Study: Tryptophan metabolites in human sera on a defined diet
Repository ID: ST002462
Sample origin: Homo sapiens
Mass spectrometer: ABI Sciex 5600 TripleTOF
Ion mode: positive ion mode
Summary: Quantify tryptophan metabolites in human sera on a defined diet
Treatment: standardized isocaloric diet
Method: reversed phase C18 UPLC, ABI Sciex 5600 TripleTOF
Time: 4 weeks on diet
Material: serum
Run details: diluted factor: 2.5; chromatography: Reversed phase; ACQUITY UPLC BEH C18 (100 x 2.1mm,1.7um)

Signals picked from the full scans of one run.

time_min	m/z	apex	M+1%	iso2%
5.41	273.201	6.9e1	-	-
5.45	61.011	1.0e2	-	-
5.48	153.141	2.3e2	-	-
5.48	234.115	1.9e2	-	-
5.48	371.355	1.1e2	-	-
5.48	103.963	1.1e2	-	-
5.48	224.094	1.1e2	-	-
5.52	211.165	5.2e2	-	-
5.52	128.118	1.6e2	-	-
5.52	300.177	1.3e2	-	-
5.52	196.934	6.7e1	-	-
5.52	154.099	4.7e1	-	-
5.56	135.093	5.1e2	-	-
5.56	209.140	3.4e2	-	-
5.56	278.253	1.4e2	-	-
5.56	233.119	7.9e1	-	-
5.56	181.142	6.7e1	-	-
5.60	125.107	4.5e2	-	-
5.60	107.094	2.3e2	-	-
5.60	303.174	1.7e2	-	-
5.64	149.074	2.6e2	-	-
5.64	201.092	8.5e1	-	-
5.68	126.979	2.2e2	-	-
5.68	199.164	1.5e2	-	-
5.68	223.932	9.2e1	-	-
5.68	246.888	4.9e1	-	-
5.75	213.134	3.4e2	-	-
5.75	253.135	2.1e2	-	-
5.75	56.968	1.6e2	-	-
5.75	172.011	1.4e2	-	-
5.75	168.086	1.3e2	-	-
5.75	208.120	1.2e2	-	-
5.75	262.888	1.2e2	-	-
5.75	275.920	1.1e2	-	-
5.75	131.941	1.0e2	-	-
5.75	243.911	9.4e1	-	-
5.75	125.071	8.8e1	-	-
5.75	191.089	8.6e1	-	-
5.75	158.169	5.3e1	-	-
5.79	196.152	3.4e2	-	-
5.79	131.980	1.6e2	-	-
5.79	174.129	1.3e2	-	-
5.79	221.179	1.0e2	-	-
5.79	124.051	9.2e1	-	-
5.79	351.345	8.1e1	-	-
5.79	121.112	8.1e1	-	-
5.79	163.956	7.6e1	-	-
5.79	181.950	7.1e1	-	-
5.79	241.909	7.0e1	-	-
5.79	115.950	6.7e1	-	-
5.79	121.039	6.7e1	-	-
5.79	150.143	6.1e1	-	-
5.79	119.966	5.6e1	-	-
5.79	91.512	4.4e1	-	-
5.83	145.943	7.1e2	-	-
5.83	195.932	6.9e2	-	-
5.83	259.180	5.8e2	-	-
5.83	115.974	5.5e2	-	-
5.83	97.974	4.7e2	-	-
5.83	303.917	3.1e2	-	-
5.83	142.979	3.1e2	-	-
5.83	249.216	3.0e2	-	-
5.83	300.181	2.9e2	-	-
5.83	355.149	2.7e2	-	-
5.83	145.968	2.1e2	-	-
5.83	229.166	2.0e2	-	-
5.83	183.098	1.9e2	-	-
5.83	225.985	1.9e2	-	-
5.83	161.028	1.9e2	-	-
5.83	383.340	1.8e2	-	-
5.83	171.096	1.8e2	-	-
5.83	216.148	1.7e2	-	-
5.83	140.082	1.7e2	-	-
5.83	167.092	1.3e2	-	-
5.83	247.921	1.3e2	-	-
5.83	180.085	1.3e2	-	-
5.83	235.193	1.3e2	-	-
5.83	258.916	1.3e2	-	-
5.83	86.066	1.3e2	-	-
5.83	101.949	1.2e2	-	-
5.83	253.206	1.1e2	-	-
5.83	217.883	1.0e2	-	-
5.83	185.144	1.0e2	-	-
5.83	140.973	1.0e2	-	-
5.83	129.981	9.7e1	-	-
5.83	112.085	9.5e1	-	-
5.83	83.054	9.1e1	-	-
5.83	123.128	8.4e1	-	-
5.83	113.044	8.0e1	-	-
5.83	131.963	7.0e1	-	-
5.83	148.949	6.9e1	-	-
5.83	133.041	4.9e1	-	-
5.83	84.087	4.3e1	-	-
5.87	183.120	8.1e2	-	-
5.87	181.100	4.2e2	-	-
5.87	123.091	4.0e2	-	-
5.87	272.064	2.0e2	-	-
5.87	392.336	7.5e1	-	-
5.91	311.242	5.4e2	-	-
5.91	277.252	4.0e2	21	-
5.91	369.394	3.5e2	-	-
5.91	181.103	2.1e2	-	-
5.91	372.147	1.7e2	-	-
5.91	223.118	1.6e2	-	-
5.91	167.933	1.5e2	-	-
5.91	191.126	1.5e2	-	-
5.91	201.980	1.4e2	-	-
5.91	128.082	1.4e2	-	-
5.91	266.167	1.4e2	-	-
5.91	142.099	1.3e2	-	-
5.91	138.993	1.3e2	-	-
5.91	168.119	1.2e2	-	-
5.91	225.982	1.2e2	-	-
5.91	201.029	1.0e2	-	-
5.91	98.069	9.8e1	-	-
5.91	200.097	9.6e1	-	-
5.91	280.126	9.2e1	-	-
5.91	154.103	8.4e1	-	-
5.91	339.307	7.6e1	-	-
5.91	232.205	7.6e1	-	-
5.91	108.053	6.0e1	-	-
5.91	136.124	5.8e1	-	-
5.94	166.102	7.1e2	-	-
5.94	55.012	2.3e2	-	-
5.94	199.117	1.3e2	-	-
5.94	105.079	1.1e2	-	-
5.94	68.998	6.3e1	-	-
5.94	132.974	6.0e1	-	-
5.94	209.101	4.1e1	-	-
5.98	157.101	2.8e2	-	-
5.98	143.947	1.1e2	-	-
6.02	197.099	2.9e2	-	-
6.02	213.130	2.6e2	-	-
6.02	111.089	1.7e2	-	-
6.02	72.086	5.4e1	-	-
6.02	154.139	4.7e1	-	-
6.06	109.110	7.7e2	-	-
6.06	141.104	4.8e2	-	-
6.06	212.148	3.9e2	-	-
6.06	384.348	3.6e2	-	-
6.06	81.075	2.7e2	-	-
6.06	220.205	2.7e2	-	-
6.06	295.187	2.4e2	-	-
6.06	97.072	2.0e2	-	-
6.06	102.099	1.7e2	-	-
6.06	100.941	1.7e2	-	-
6.06	175.131	1.6e2	-	-
6.06	122.974	1.5e2	-	-
6.06	255.152	1.5e2	-	-
6.06	347.210	1.5e2	-	-
6.06	180.127	1.2e2	-	-
6.06	119.097	1.1e2	-	-
6.06	96.052	7.5e1	-	-
6.10	215.150	3.3e2	-	-
6.10	151.126	2.5e2	-	-
6.10	196.119	1.5e2	-	-
6.10	137.108	1.4e2	-	-
6.10	125.977	8.9e1	-	-
6.10	171.165	8.9e1	-	-
6.10	270.310	8.5e1	-	-
6.10	251.156	7.7e1	-	-
6.10	169.140	7.3e1	-	-
6.10	177.108	5.9e1	-	-
6.17	186.240	7.1e2	-	-
6.21	218.047	2.7e2	-	-
6.21	160.112	1.4e2	-	-
6.21	129.065	1.3e2	-	-
6.21	279.191	1.2e2	-	-
6.21	125.997	1.0e2	-	-
6.25	139.089	5.2e2	-	-
6.25	125.107	4.2e2	-	-
6.25	214.168	1.3e2	-	-
6.25	79.059	7.2e1	-	-
6.33	130.077	7.6e2	-	-
6.33	235.122	1.5e2	-	-
6.33	199.050	1.3e2	-	-
6.33	224.094	6.2e1	-	-
6.37	239.115	7.2e2	-	-
6.37	175.052	6.2e2	-	-
6.37	303.213	6.1e2	23	-
6.37	377.260	3.7e2	-	-
6.37	179.088	3.2e2	-	-
6.37	281.228	2.2e2	-	-
6.37	355.113	1.6e2	-	-
6.37	279.156	1.6e2	-	-
6.37	261.157	1.6e2	-	-
6.37	243.151	1.3e2	-	-
6.37	177.109	1.2e2	-	-
6.37	163.128	1.1e2	-	-
6.37	141.997	9.3e1	-	-
6.37	102.962	8.2e1	-	-
6.37	182.981	7.2e1	-	-
6.37	223.156	6.6e1	-	-
6.37	150.041	6.2e1	-	-
6.37	101.067	5.5e1	-	-
6.37	149.075	5.4e1	-	-
6.40	300.179	7.6e2	23	-
6.40	217.129	4.9e2	-	-
6.40	160.091	3.6e2	-	-
6.40	138.068	1.8e2	-	-
6.40	146.073	1.7e2	-	-
6.40	140.012	1.5e2	-	-
6.40	235.194	1.4e2	-	-
6.40	371.361	1.3e2	-	-
6.40	265.133	1.2e2	-	-
6.40	219.128	8.3e1	-	-
6.40	239.263	7.8e1	-	-
6.40	278.253	7.6e1	-	-
6.44	151.125	4.1e2	-	-
6.44	133.113	3.5e2	-	-
6.44	179.126	3.1e2	-	-
6.44	161.111	1.4e2	-	-
6.44	207.121	1.1e2	-	-
6.44	281.166	1.0e2	-	-
6.44	158.169	5.7e1	-	-
6.44	84.951	5.7e1	-	-
6.48	141.001	1.7e2	-	-
6.48	167.933	1.5e2	-	-
6.48	221.140	1.3e2	-	-
6.48	147.127	1.1e2	-	-
6.48	140.001	1.0e2	-	-
6.52	352.353	7.0e2	-	-
6.52	236.193	6.4e2	-	-
6.52	149.037	5.5e2	-	-
6.52	153.142	4.7e2	-	-
6.52	190.952	4.3e2	-	-
6.52	171.015	4.1e2	-	-
6.52	251.152	3.9e2	-	-
6.52	166.101	3.8e2	-	-
6.52	153.106	3.7e2	-	-
6.52	341.136	3.5e2	-	-
6.52	234.007	3.3e2	-	-
6.52	225.281	3.2e2	-	-
6.52	413.315	3.0e2	-	-
6.52	107.094	2.9e2	-	-
6.52	203.074	2.9e2	-	-
6.52	369.396	2.7e2	-	-
6.52	171.118	2.7e2	-	-
6.52	255.260	2.6e2	-	-
6.52	155.019	2.5e2	-	-
6.52	110.970	2.4e2	-	-
6.52	220.205	2.4e2	-	-
6.52	358.241	2.2e2	-	-
6.52	131.964	2.1e2	-	-
6.52	123.066	2.1e2	-	-
6.52	270.311	2.1e2	-	-
6.52	172.150	2.0e2	-	-
6.52	221.178	2.0e2	-	-
6.52	170.136	1.8e2	-	-
6.52	101.972	1.8e2	-	-
6.52	271.289	1.7e2	-	-
6.52	108.089	1.6e2	-	-
6.52	135.958	1.6e2	-	-
6.52	113.117	1.5e2	-	-
6.52	209.136	1.5e2	-	-
6.52	134.083	1.5e2	-	-
6.52	243.912	1.4e2	-	-
6.52	153.071	1.3e2	-	-
6.52	120.091	1.2e2	-	-
6.52	211.118	1.2e2	-	-
6.52	370.401	1.2e2	-	-
6.52	115.950	1.2e2	-	-
6.52	172.009	1.1e2	-	-
6.52	127.087	1.0e2	-	-
6.52	225.981	1.0e2	-	-
6.52	93.077	9.9e1	-	-
6.52	174.097	9.5e1	-	-
6.52	104.016	9.5e1	-	-
6.52	154.981	9.0e1	-	-
6.52	133.941	9.0e1	-	-
6.52	223.123	7.7e1	-	-
6.52	83.055	7.1e1	-	-
6.52	124.050	6.9e1	-	-
6.56	87.051	5.7e2	-	-
6.63	193.104	1.9e2	-	-
6.63	239.153	1.0e2	-	-
6.63	197.111	7.9e1	-	-
6.71	109.110	6.6e2	-	-
6.71	173.097	5.2e2	-	-
6.71	155.086	3.9e2	-	-
6.71	421.292	3.0e2	-	-
6.71	167.122	2.8e2	-	-
6.71	137.073	2.4e2	-	-
6.71	265.135	1.7e2	-	-
6.71	113.070	1.1e2	-	-
6.71	85.947	7.6e1	-	-
6.71	96.052	7.1e1	-	-
6.71	85.001	5.6e1	-	-
6.79	175.052	7.0e2	-	-
6.79	183.121	6.2e2	-	-
6.79	347.246	4.5e2	-	-
6.79	158.133	3.2e2	-	-
6.79	137.109	2.6e2	-	-
6.79	225.134	2.5e2	-	-
6.79	185.138	2.5e2	-	-
6.79	119.096	2.0e2	-	-
6.79	188.071	1.7e2	-	-
6.83	155.121	6.1e2	-	-
6.83	353.360	3.6e2	-	-
6.83	90.514	2.0e2	-	-
6.83	313.184	2.0e2	-	-
6.83	211.128	1.6e2	-	-
6.83	139.056	8.2e1	-	-
6.83	56.015	7.2e1	-	-
6.83	141.997	6.6e1	-	-
6.86	224.150	4.9e2	-	-
6.90	267.151	6.5e2	-	-
6.90	213.136	1.7e2	-	-
6.90	295.186	7.8e1	-	-
6.98	241.095	2.9e2	-	-
6.98	251.213	1.9e2	-	-
6.98	181.103	1.1e2	-	-
6.98	180.121	6.5e1	-	-
6.98	243.912	5.7e1	-	-
6.98	199.190	5.2e1	-	-
6.98	95.058	4.3e1	-	-
7.02	171.097	8.2e1	-	-
7.06	310.238	7.7e2	-	-
7.06	179.125	9.9e1	-	-
7.09	98.969	6.9e2	-	-
7.09	229.166	2.4e2	-	-
7.09	153.142	2.2e2	-	-
7.09	116.983	1.6e2	-	-
7.09	361.225	1.4e2	-	-
7.09	341.134	1.3e2	-	-
7.09	158.133	1.2e2	-	-
7.09	103.965	1.2e2	-	-
7.09	158.096	1.1e2	-	-
7.09	104.079	1.0e2	-	-
7.09	170.137	9.6e1	-	-
7.09	245.914	8.9e1	-	-
7.09	108.053	8.6e1	-	-
7.09	118.948	8.1e1	-	-
7.09	97.073	6.8e1	-	-
7.09	219.124	6.7e1	-	-
7.09	83.946	6.5e1	-	-
7.09	150.042	6.3e1	-	-
7.09	185.002	5.6e1	-	-
7.13	300.181	2.9e2	-	-
7.13	135.129	8.5e1	-	-
7.13	262.887	8.5e1	-	-
7.13	125.975	6.5e1	-	-
7.13	68.998	6.3e1	-	-
7.13	98.068	5.4e1	-	-
7.13	108.971	5.3e1	-	-
7.13	100.120	4.3e1	-	-
7.13	74.942	4.2e1	-	-
7.13	130.018	3.9e1	-	-
7.17	391.277	5.3e2	-	-
7.17	199.114	4.2e2	22	-
7.17	223.117	4.1e2	-	-
7.17	128.963	4.1e2	-	-
7.17	209.139	3.1e2	-	-
7.17	149.106	2.1e2	-	-
7.17	363.122	2.0e2	-	-
7.17	234.007	1.9e2	-	-
7.17	201.133	1.9e2	-	-
7.17	94.972	1.8e2	-	-
7.17	321.164	1.8e2	-	-
7.17	257.166	1.7e2	-	-
7.17	355.112	1.7e2	-	-
7.17	225.984	1.6e2	-	-
7.17	144.079	1.3e2	-	-
7.17	87.950	1.2e2	-	-
7.17	210.067	1.2e2	-	-
7.17	155.017	1.1e2	-	-
7.17	119.096	1.1e2	-	-
7.17	153.070	1.0e2	-	-
7.17	195.139	9.7e1	-	-
7.17	138.000	9.6e1	-	-
7.17	223.931	9.1e1	-	-
7.17	163.128	8.8e1	-	-
7.17	140.000	8.7e1	-	-
7.17	136.126	8.6e1	-	-
7.17	172.115	8.6e1	-	-
7.17	207.158	8.2e1	-	-
7.17	158.018	8.2e1	-	-
7.17	90.954	7.9e1	-	-
7.17	147.056	7.9e1	-	-
7.17	102.021	7.8e1	-	-
7.17	222.140	7.3e1	-	-
7.17	124.051	7.3e1	-	-
7.17	162.011	6.5e1	-	-
7.17	81.943	5.6e1	-	-
7.17	112.086	5.3e1	-	-
7.21	209.102	8.7e1	-	-
7.21	85.001	7.0e1	-	-
7.21	275.918	6.6e1	-	-
7.21	96.052	6.3e1	-	-
7.25	132.057	4.1e2	-	-
7.25	269.170	1.4e2	-	-
7.29	166.103	8.0e1	-	-
7.29	101.949	7.3e1	-	-
7.29	143.095	6.0e1	-	-
7.29	245.163	5.5e1	-	-
7.32	141.972	3.6e2	-	-
7.32	186.134	2.5e2	-	-
7.32	167.087	1.6e2	-	-
7.32	221.177	1.5e2	-	-
7.32	156.118	1.2e2	-	-
